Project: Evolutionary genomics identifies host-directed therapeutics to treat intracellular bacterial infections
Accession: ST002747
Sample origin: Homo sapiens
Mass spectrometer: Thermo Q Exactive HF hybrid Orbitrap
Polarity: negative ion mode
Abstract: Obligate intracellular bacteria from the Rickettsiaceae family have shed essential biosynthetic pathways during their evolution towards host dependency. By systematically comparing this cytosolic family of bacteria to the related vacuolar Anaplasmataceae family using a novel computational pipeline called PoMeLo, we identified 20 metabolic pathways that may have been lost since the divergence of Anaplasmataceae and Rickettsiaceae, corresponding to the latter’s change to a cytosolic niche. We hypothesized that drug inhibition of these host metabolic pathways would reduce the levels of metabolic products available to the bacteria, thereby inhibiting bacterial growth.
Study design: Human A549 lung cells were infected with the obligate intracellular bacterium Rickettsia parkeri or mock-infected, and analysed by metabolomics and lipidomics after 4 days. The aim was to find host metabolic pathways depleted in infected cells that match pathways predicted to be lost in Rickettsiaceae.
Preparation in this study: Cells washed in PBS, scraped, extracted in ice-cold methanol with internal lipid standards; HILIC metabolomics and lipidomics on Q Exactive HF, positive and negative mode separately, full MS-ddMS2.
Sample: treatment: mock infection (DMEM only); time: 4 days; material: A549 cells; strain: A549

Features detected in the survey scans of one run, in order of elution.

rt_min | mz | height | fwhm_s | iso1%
8.77 | 296.1178 | 3.7e5 | 3 | -
8.77 | 184.9855 | 3.1e5 | 4 | -
8.77 | 129.0386 | 2.9e5 | 3 | -
8.77 | 217.0520 | 1.6e5 | 5 | -
8.77 | 319.9520 | 1.3e5 | 3 | -
8.77 | 147.0298 | 1.2e5 | 4 | -
8.77 | 530.1673 | 1.0e5 | 3 | -
8.77 | 107.0874 | 9.8e4 | 2 | -
8.78 | 214.0333 | 5.7e5 | 5 | -
8.78 | 129.0192 | 1.2e5 | 5 | -
8.78 | 205.0352 | 1.2e5 | 4 | -
8.78 | 145.5494 | 1.2e5 | 4 | -
8.78 | 241.0112 | 1.0e5 | 4 | -
8.78 | 173.0090 | 9.8e4 | 5 | -
8.78 | 368.9999 | 1.3e5 | 5 | -
8.78 | 231.8642 | 1.0e5 | 4 | -
8.79 | 286.9738 | 5.8e5 | 4 | 9
8.79 | 244.0226 | 5.5e5 | 4 | -
8.79 | 156.0666 | 2.5e5 | 4 | -
8.79 | 369.9631 | 2.0e5 | 5 | -
8.79 | 337.0628 | 1.6e5 | 4 | -
8.79 | 449.1052 | 1.2e5 | 3 | -
8.79 | 517.0165 | 1.2e5 | 4 | -
8.79 | 99.9258 | 9.8e4 | 14 | -
8.80 | 146.0798 | 5.4e5 | 4 | -
8.80 | 266.0047 | 2.0e5 | 5 | -
8.80 | 404.1424 | 1.2e5 | 2 | -
8.80 | 96.9878 | 1.1e5 | 5 | -
8.80 | 169.0325 | 1.1e5 | 5 | -
8.81 | 243.0275 | 1.8e5 | 3 | -
8.81 | 235.9417 | 1.1e5 | 4 | -
8.82 | 286.1885 | 3.3e5 | 4 | 19
8.82 | 231.9951 | 1.2e5 | 11 | -
8.83 | 174.0883 | 2.9e5 | 3 | -
8.83 | 389.0970 | 2.6e5 | 3 | -
8.83 | 421.0659 | 2.4e5 | 4 | -
8.83 | 186.9338 | 1.4e5 | 16 | -
8.83 | 131.0825 | 1.1e5 | 3 | -
8.83 | 175.0723 | 1.0e6 | 3 | 8
8.83 | 219.0986 | 9.9e5 | 3 | 13
8.83 | 78.9590 | 5.9e5 | 4 | -
8.83 | 267.1461 | 2.5e5 | 3 | -
8.83 | 268.9157 | 2.0e5 | 5 | -
8.83 | 326.1094 | 1.8e5 | 2 | -
8.83 | 345.0705 | 1.7e5 | 3 | -
8.83 | 179.9970 | 9.9e4 | 3 | -
8.84 | 136.8630 | 5.9e5 | 14 | -
8.84 | 349.0543 | 4.5e5 | 2 | -
8.84 | 355.1358 | 2.3e5 | 2 | -
8.84 | 102.9487 | 1.9e5 | 8 | -
8.84 | 192.9286 | 1.6e5 | 25 | -
8.85 | 165.0403 | 8.4e5 | 9 | 6
8.85 | 236.9781 | 4.2e5 | 4 | -
8.85 | 293.0491 | 3.0e5 | 4 | -
8.85 | 277.0329 | 2.0e5 | 3 | -
8.85 | 164.9569 | 2.0e5 | 12 | -
8.85 | 288.9496 | 1.4e5 | 6 | -
8.85 | 299.9191 | 1.0e5 | 4 | -
8.86 | 242.0517 | 1.1e6 | 4 | 7
8.86 | 135.0298 | 3.4e5 | 6 | -
8.86 | 180.9729 | 1.7e5 | 5 | -
8.86 | 258.9158 | 1.5e5 | 12 | -
8.86 | 102.9568 | 1.3e5 | 7 | -
8.86 | 228.0700 | 1.3e5 | 66 | -
8.86 | 228.0988 | 1.2e5 | 3 | -
8.86 | 161.0454 | 1.1e5 | 4 | -
8.86 | 292.1668 | 1.6e5 | 3 | -
8.87 | 394.1120 | 4.6e5 | 3 | 11
8.87 | 202.0833 | 2.0e5 | 3 | -
8.87 | 272.9923 | 1.2e5 | 5 | -
8.87 | 406.0289 | 1.0e5 | 4 | -
8.87 | 334.0074 | 9.8e4 | 4 | -
8.88 | 282.0360 | 4.1e5 | 3 | -
8.88 | 384.0467 | 3.3e5 | 3 | 12
8.88 | 387.0813 | 1.9e5 | 3 | -
8.88 | 312.0256 | 1.9e5 | 3 | -
8.88 | 429.1045 | 1.8e5 | 2 | -
8.88 | 320.0914 | 1.1e5 | 3 | -
8.88 | 313.9735 | 2.1e5 | 3 | -
8.88 | 556.1652 | 1.4e5 | 3 | -
8.89 | 126.9049 | 6.7e5 | 2 | -
8.90 | 61.9883 | 8.8e5 | 3 | -
8.91 | 160.8419 | 6.4e5 | 7 | -
8.91 | 162.8390 | 5.7e5 | 7 | -
8.91 | 376.0861 | 1.1e5 | 5 | -
8.92 | 146.9385 | 9.6e5 | 65 | -
8.92 | 126.9049 | 7.1e5 | 41 | -
8.92 | 164.8360 | 1.8e5 | 7 | -
8.92 | 188.9331 | 1.6e5 | 65 | -
8.92 | 180.8995 | 1.1e5 | 11 | -
8.93 | 478.0970 | 1.8e5 | 5 | 16
8.93 | 102.9487 | 1.7e5 | 18 | -
8.93 | 221.9028 | 1.6e5 | 10 | -
8.93 | 305.0645 | 1.2e5 | 3 | -
8.93 | 82.9719 | 1.1e5 | 25 | -
8.93 | 344.0754 | 3.2e5 | 5 | 10
8.93 | 196.8943 | 1.1e5 | 13 | -
8.94 | 400.0796 | 2.9e5 | 3 | 15
8.94 | 548.0962 | 1.5e5 | 3 | 17
8.94 | 168.9819 | 1.0e5 | 5 | -
8.95 | 476.0748 | 1.5e5 | 3 | -
8.96 | 201.1357 | 1.1e6 | 3 | 8
8.96 | 377.0857 | 6.5e5 | 6 | -
8.96 | 387.1146 | 6.0e5 | 6 | 14
8.96 | 404.1046 | 3.0e5 | 5 | 15
8.96 | 379.0827 | 1.5e5 | 7 | -
8.97 | 288.1202 | 7.0e5 | 3 | 13
8.98 | 203.0673 | 1.3e6 | 3 | 8
8.98 | 78.9589 | 2.8e5 | 3 | -
8.98 | 90.9881 | 2.2e5 | 5 | -
8.98 | 68.9957 | 1.0e5 | 15 | -
8.99 | 91.0200 | 2.5e5 | 4 | -
8.99 | 238.9938 | 2.4e5 | 4 | 5
8.99 | 268.9834 | 1.6e5 | 4 | -
9.00 | 341.0043 | 2.0e5 | 5 | -
9.00 | 270.9313 | 1.4e5 | 5 | -
9.00 | 343.0202 | 2.6e5 | 3 | -
9.00 | 381.0981 | 2.0e5 | 3 | 13
9.00 | 406.1204 | 1.8e5 | 3 | 13
9.00 | 389.1306 | 1.5e5 | 4 | 19
9.00 | 480.1128 | 1.1e5 | 4 | 21
9.01 | 131.0462 | 9.1e5 | 3 | 4
9.01 | 258.1823 | 6.3e5 | 3 | 14
9.01 | 518.0699 | 2.2e5 | 3 | 15
9.01 | 367.0647 | 2.2e5 | 4 | 13
9.02 | 414.0434 | 2.4e5 | 3 | -
9.02 | 286.1884 | 2.2e5 | 4 | 16
9.02 | 444.0329 | 1.6e5 | 3 | 9
9.02 | 445.9808 | 1.1e5 | 3 | -
9.02 | 301.0331 | 1.1e5 | 3 | -
9.02 | 248.9219 | 1.0e5 | 14 | -
9.02 | 167.9972 | 5.7e5 | 3 | -
9.03 | 247.0935 | 7.9e5 | 2 | 9
9.03 | 175.0723 | 3.7e5 | 5 | -
9.04 | 237.0188 | 2.2e5 | 2 | -
9.04 | 478.0902 | 1.1e6 | 3 | 16
9.04 | 653.1402 | 7.3e5 | 3 | 25
9.04 | 143.0457 | 1.0e5 | 1 | -
9.05 | 476.0751 | 1.2e6 | 3 | 16
9.05 | 76.5206 | 1.2e6 | 3 | -
9.05 | 404.0534 | 6.5e5 | 5 | -
9.05 | 153.0003 | 5.3e5 | 3 | -
9.05 | 447.0044 | 2.0e5 | 3 | -
9.05 | 502.1355 | 2.0e5 | 3 | 30
9.05 | 288.0663 | 1.6e5 | 4 | -
9.05 | 304.5712 | 1.1e5 | 3 | -
9.05 | 307.5925 | 1.1e5 | 3 | -
9.05 | 217.0830 | 1.0e5 | 3 | -
9.06 | 90.9873 | 2.7e5 | 3 | -
9.06 | 192.0230 | 2.3e5 | 5 | -
9.06 | 68.1299 | 1.5e5 | 3 | -
9.06 | 369.0723 | 1.1e5 | 4 | -
9.06 | 328.0584 | 1.1e6 | 5 | 11
9.06 | 76.5195 | 1.1e6 | 2 | -
9.06 | 272.0889 | 8.7e5 | 3 | 11
9.06 | 359.9958 | 6.1e5 | 5 | 15
9.06 | 635.1430 | 4.9e5 | 4 | 19
9.06 | 536.0958 | 4.7e5 | 3 | 17
9.06 | 76.7703 | 1.3e5 | 3 | -
9.06 | 143.0461 | 1.1e5 | 2 | -
9.07 | 667.0806 | 2.5e5 | 4 | 30
9.07 | 134.0471 | 1.5e5 | 24 | -
9.08 | 118.5150 | 1.2e5 | 3 | -
9.08 | 405.0565 | 1.0e5 | 4 | -
9.09 | 216.0988 | 3.3e5 | 3 | -
9.09 | 305.9845 | 3.0e5 | 3 | -
9.09 | 168.9791 | 2.9e5 | 5 | -
9.09 | 244.9524 | 2.6e5 | 4 | -
9.09 | 249.0550 | 2.0e5 | 3 | -
9.09 | 417.0377 | 1.1e5 | 2 | -
9.09 | 229.0829 | 1.2e6 | 3 | 11
9.09 | 338.9888 | 4.3e5 | 4 | -
9.09 | 630.1129 | 3.9e5 | 3 | 22
9.09 | 114.0559 | 3.4e5 | 4 | -
9.09 | 397.0654 | 2.9e5 | 3 | 19
9.09 | 514.0382 | 2.6e5 | 4 | 19
9.09 | 496.0412 | 1.8e5 | 3 | -
9.09 | 91.0078 | 1.0e5 | 6 | -
9.10 | 511.1069 | 1.1e5 | 3 | -
9.11 | 336.9733 | 7.7e5 | 4 | 9
9.11 | 488.0449 | 7.0e5 | 5 | 19
9.11 | 148.9643 | 5.9e5 | 4 | -
9.11 | 246.9413 | 4.3e5 | 3 | -
9.11 | 445.1577 | 3.7e5 | 3 | 24
9.11 | 300.9967 | 3.6e5 | 4 | -
9.11 | 266.9000 | 2.5e5 | 5 | -
9.11 | 307.9029 | 2.4e5 | 4 | 9
9.11 | 83.7398 | 2.2e5 | 3 | -
9.11 | 188.9570 | 1.9e5 | 5 | -
9.11 | 83.7414 | 1.8e5 | 3 | -
9.11 | 356.9393 | 1.2e5 | 5 | -
9.12 | 361.0180 | 4.4e5 | 5 | 11
9.12 | 261.8976 | 4.0e5 | 5 | 13
9.12 | 91.0193 | 2.5e5 | 8 | -
9.12 | 264.9518 | 1.4e5 | 6 | -
9.12 | 359.0027 | 1.4e5 | 3 | -
9.12 | 613.1392 | 1.1e5 | 2 | -
9.12 | 352.9678 | 1.0e5 | 3 | -
9.12 | 138.9800 | 1.0e5 | 8 | -
9.12 | 258.1823 | 3.8e5 | 3 | -
9.12 | 391.0161 | 2.6e5 | 4 | 14
9.12 | 647.0652 | 2.5e5 | 3 | 23
9.12 | 553.0484 | 1.9e5 | 4 | 19
9.12 | 512.9935 | 1.4e5 | 3 | -
9.12 | 234.9625 | 1.1e5 | 5 | -
9.12 | 80.7576 | 9.8e4 | 4 | -
9.14 | 203.0673 | 7.0e5 | 4 | 9
9.14 | 421.0056 | 3.3e5 | 5 | -
9.14 | 233.0778 | 2.9e5 | 4 | -
9.14 | 247.0936 | 1.9e5 | 3 | -
9.14 | 422.9536 | 1.6e5 | 4 | -
9.14 | 371.0499 | 1.2e5 | 3 | -
9.14 | 91.0066 | 1.2e5 | 11 | -
9.14 | 202.0833 | 1.0e5 | 3 | -
9.16 | 193.0353 | 3.9e5 | 6 | 8
9.16 | 205.0829 | 6.4e5 | 3 | 6
9.16 | 225.0187 | 3.6e5 | 2 | -
9.16 | 452.1675 | 2.4e5 | 3 | 20
9.16 | 421.0658 | 1.0e5 | 2 | -
9.16 | 373.0653 | 1.0e5 | 2 | -
9.17 | 300.0126 | 4.2e5 | 2 | -
9.17 | 272.9583 | 2.6e5 | 2 | -
9.17 | 456.0664 | 1.8e5 | 2 | -
9.18 | 287.0497 | 3.3e5 | 2 | -
9.18 | 231.9546 | 2.8e5 | 2 | -
9.18 | 200.0176 | 2.5e5 | 2 | -
9.18 | 373.2093 | 1.5e5 | 3 | -
9.18 | 134.0471 | 1.4e5 | 7 | -
9.18 | 302.0282 | 1.1e5 | 2 | -
9.18 | 190.0356 | 1.1e5 | 3 | -
9.19 | 315.0964 | 1.3e6 | 2 | -
9.19 | 115.0036 | 6.4e5 | 2 | -
9.19 | 154.0274 | 6.3e5 | 3 | -
9.19 | 259.0223 | 4.3e5 | 3 | -
9.19 | 114.0195 | 2.4e5 | 2 | -
9.19 | 133.0274 | 2.0e5 | 2 | -
9.19 | 201.0169 | 1.6e5 | 2 | -
9.19 | 296.0518 | 1.4e5 | 2 | -
9.19 | 350.0412 | 1.2e5 | 2 | -
9.19 | 411.1304 | 1.1e6 | 2 | 13
9.19 | 362.0496 | 5.4e5 | 2 | -
9.19 | 412.0779 | 4.8e5 | 2 | -
9.19 | 218.0354 | 2.8e5 | 2 | -
9.19 | 373.9946 | 1.0e5 | 2 | -
9.20 | 463.1020 | 6.0e5 | 2 | -
9.20 | 413.0728 | 5.6e5 | 2 | -
9.20 | 122.9851 | 4.0e5 | 2 | -
9.20 | 161.0566 | 2.9e5 | 2 | -
9.20 | 90.9877 | 2.6e5 | 16 | -
9.20 | 211.0011 | 2.3e5 | 3 | -
9.20 | 510.0551 | 1.9e5 | 2 | -
9.20 | 459.0310 | 1.8e5 | 1 | -
9.20 | 511.0510 | 1.7e5 | 2 | -
9.20 | 251.9889 | 1.1e5 | 2 | -
9.20 | 220.0324 | 1.0e5 | 2 | -
9.21 | 561.0789 | 4.0e5 | 2 | -
9.21 | 659.0560 | 2.3e5 | 2 | -
9.21 | 421.0057 | 2.3e5 | 3 | -
9.21 | 855.0099 | 1.8e5 | 2 | -
9.22 | 424.9657 | 1.1e6 | 3 | -
9.22 | 769.9213 | 6.1e5 | 2 | -
9.22 | 70.0105 | 1.0e5 | 2 | -
9.23 | 671.9440 | 1.2e6 | 3 | -
9.23 | 80.9632 | 3.5e5 | 8 | -
9.23 | 362.9290 | 3.3e5 | 12 | -
9.23 | 867.8977 | 2.9e5 | 4 | -
9.23 | 282.0400 | 2.2e5 | 5 | -
9.23 | 522.9426 | 1.8e5 | 3 | -
9.23 | 825.3545 | 1.8e5 | 2 | -
9.23 | 79.9666 | 1.6e5 | 6 | -
9.23 | 264.9519 | 9.7e5 | 14 | -
9.23 | 73.2313 | 5.9e5 | 5 | -
9.23 | 73.2326 | 4.5e5 | 7 | -
9.23 | 275.0884 | 2.5e5 | 2 | -
9.23 | 97.2391 | 2.5e5 | 3 | -
9.23 | 776.3646 | 2.1e5 | 3 | -
9.23 | 75.0087 | 2.0e5 | 17 | -
9.23 | 97.7256 | 2.0e5 | 4 | -
9.23 | 62.9638 | 1.6e5 | 2 | -
9.25 | 586.8545 | 1.2e6 | 9 | -
9.25 | 158.9252 | 1.2e6 | 7 | -
9.25 | 314.9053 | 1.1e6 | 10 | -
9.25 | 412.8823 | 7.4e5 | 16 | -
9.25 | 189.0515 | 3.4e5 | 3 | -
9.25 | 97.7274 | 1.6e5 | 5 | -
9.25 | 132.9461 | 6.0e5 | 6 | -
9.26 | 347.0398 | 3.6e5 | 3 | -
9.26 | 134.9432 | 2.1e5 | 5 | -
9.26 | 445.0162 | 1.6e5 | 3 | -
9.27 | 96.7009 | 3.0e5 | 7 | -
9.27 | 97.2395 | 2.7e5 | 4 | -
9.27 | 684.8319 | 4.8e5 | 8 | -
9.27 | 209.0236 | 4.6e5 | 2 | -
9.27 | 294.8711 | 3.2e5 | 12 | -
9.27 | 346.8428 | 2.8e5 | 11 | -
9.27 | 782.8080 | 2.3e5 | 9 | -
9.28 | 96.9636 | 8.7e5 | 6 | -
9.28 | 176.8911 | 5.1e5 | 8 | -
9.28 | 292.8280 | 4.3e5 | 4 | -
9.28 | 404.0538 | 1.4e5 | 5 | -
9.28 | 706.8129 | 1.3e5 | 5 | -
9.29 | 272.1729 | 2.8e5 | 2 | -
9.29 | 233.0777 | 2.8e5 | 3 | -
9.29 | 490.8817 | 1.6e5 | 4 | -
9.31 | 91.0053 | 1.3e5 | 2 | -
9.31 | 510.8592 | 3.5e5 | 12 | -
9.31 | 542.7968 | 3.0e5 | 16 | -
9.31 | 176.9265 | 2.7e5 | 6 | -
9.31 | 91.0194 | 2.7e5 | 11 | -
9.31 | 260.0888 | 1.7e5 | 2 | -
9.31 | 161.0567 | 1.5e5 | 2 | -
9.31 | 512.8230 | 9.9e4 | 5 | -
9.32 | 82.9719 | 1.1e5 | 18 | -
9.33 | 194.9950 | 1.2e6 | 4 | -
9.33 | 194.8996 | 5.7e5 | 2 | -
9.33 | 198.9176 | 1.5e5 | 9 | -
9.34 | 284.9158 | 1.7e5 | 5 | -
9.34 | 336.8876 | 1.5e5 | 4 | -
9.34 | 101.0243 | 1.3e5 | 12 | -
9.34 | 334.0546 | 1.2e5 | 2 | -
9.34 | 96.9753 | 5.1e5 | 7 | -
9.34 | 236.0775 | 3.1e5 | 2 | -
9.34 | 242.8997 | 2.0e5 | 15 | -
9.34 | 266.9676 | 2.0e5 | 16 | -
9.34 | 364.9446 | 1.3e5 | 9 | -
9.34 | 406.0757 | 1.3e5 | 5 | -
9.34 | 232.9022 | 1.0e5 | 5 | -
9.35 | 96.9732 | 1.1e6 | 5 | -
9.35 | 92.0070 | 3.5e5 | 221 | -
9.35 | 292.9042 | 1.6e5 | 3 | -
9.35 | 308.1617 | 1.0e5 | 2 | -
9.35 | 152.9044 | 1.0e5 | 8 | -
9.36 | 244.1666 | 6.7e5 | 3 | 13
9.36 | 261.0727 | 4.2e5 | 3 | -
9.36 | 176.9808 | 2.0e5 | 3 | -
9.36 | 342.1436 | 1.6e5 | 2 | -
9.36 | 293.0110 | 2.0e5 | 4 | -
9.37 | 426.9983 | 4.4e5 | 7 | -
9.37 | 410.5637 | 1.4e5 | 4 | -
9.38 | 329.0214 | 1.1e6 | 6 | -
9.38 | 196.8943 | 6.5e5 | 20 | -
9.38 | 253.0499 | 2.6e5 | 2 | -
9.38 | 345.0704 | 2.2e5 | 2 | -
9.38 | 138.9847 | 1.4e5 | 24 | -
9.38 | 247.0935 | 7.0e5 | 2 | -
9.38 | 307.1147 | 3.0e5 | 3 | -
9.38 | 219.0622 | 2.5e5 | 3 | -
9.38 | 405.0917 | 2.0e5 | 3 | -
9.40 | 270.1572 | 1.9e5 | 3 | -
9.40 | 138.8600 | 1.1e5 | 14 | -
9.41 | 252.0391 | 5.0e5 | 3 | -
9.41 | 275.0885 | 4.8e5 | 3 | -
9.41 | 233.0777 | 4.6e5 | 3 | -
9.41 | 249.1454 | 3.4e5 | 2 | -
9.41 | 496.0030 | 1.9e5 | 5 | -
9.41 | 203.0673 | 1.4e5 | 2 | -
9.41 | 373.0654 | 1.3e5 | 3 | -
9.41 | 301.1170 | 1.1e5 | 3 | -
9.42 | 300.0489 | 1.1e6 | 5 | 9
9.42 | 96.9739 | 6.5e5 | 10 | -
9.42 | 398.0258 | 6.5e5 | 5 | 11
9.42 | 308.0987 | 1.6e5 | 10 | -
9.42 | 291.9432 | 1.4e5 | 4 | -
9.42 | 380.9393 | 1.1e5 | 7 | -
9.42 | 331.0550 | 1.1e5 | 3 | -
9.42 | 198.8946 | 1.0e5 | 12 | -
9.43 | 96.9529 | 1.2e6 | 2 | -
9.43 | 191.0673 | 7.0e5 | 3 | -
9.43 | 304.1149 | 5.1e5 | 3 | -
9.43 | 232.0937 | 1.6e5 | 2 | -
9.43 | 402.0917 | 1.4e5 | 2 | -
9.43 | 289.0443 | 1.3e5 | 3 | -
9.43 | 292.8356 | 1.1e5 | 3 | -
9.43 | 330.0249 | 1.1e5 | 6 | -
9.43 | 78.9467 | 1.1e5 | 5 | -
9.43 | 75.0087 | 2.1e5 | 80 | -
9.44 | 194.8949 | 2.8e5 | 3 | -
9.44 | 292.8276 | 1.0e5 | 4 | -
9.45 | 188.0675 | 1.4e5 | 3 | -
9.45 | 444.8196 | 3.6e5 | 16 | -
9.45 | 252.9519 | 2.6e5 | 3 | -
9.45 | 218.0780 | 1.3e5 | 2 | -
9.45 | 350.9289 | 1.0e5 | 3 | -
9.46 | 280.1037 | 9.7e5 | 2 | 13
9.46 | 136.8630 | 6.4e5 | 15 | -
9.46 | 232.9442 | 1.4e5 | 2 | -
9.47 | 89.0244 | 1.2e6 | 19 | -
9.47 | 154.9750 | 6.3e5 | 4 | -
9.47 | 378.0807 | 5.0e5 | 3 | -
9.47 | 231.0274 | 9.9e4 | 3 | -
9.47 | 226.1539 | 1.1e5 | 3 | -
9.48 | 467.0350 | 3.4e5 | 3 | -
9.48 | 565.0120 | 2.2e5 | 3 | -
9.48 | 376.1020 | 2.1e5 | 3 | -
9.48 | 474.0791 | 2.1e5 | 3 | -
9.48 | 572.0564 | 1.5e5 | 3 | -
9.49 | 271.0813 | 7.0e5 | 3 | 9
9.49 | 179.1420 | 5.5e5 | 3 | -
9.49 | 278.1252 | 4.3e5 | 3 | -
9.49 | 138.1264 | 3.2e5 | 3 | -
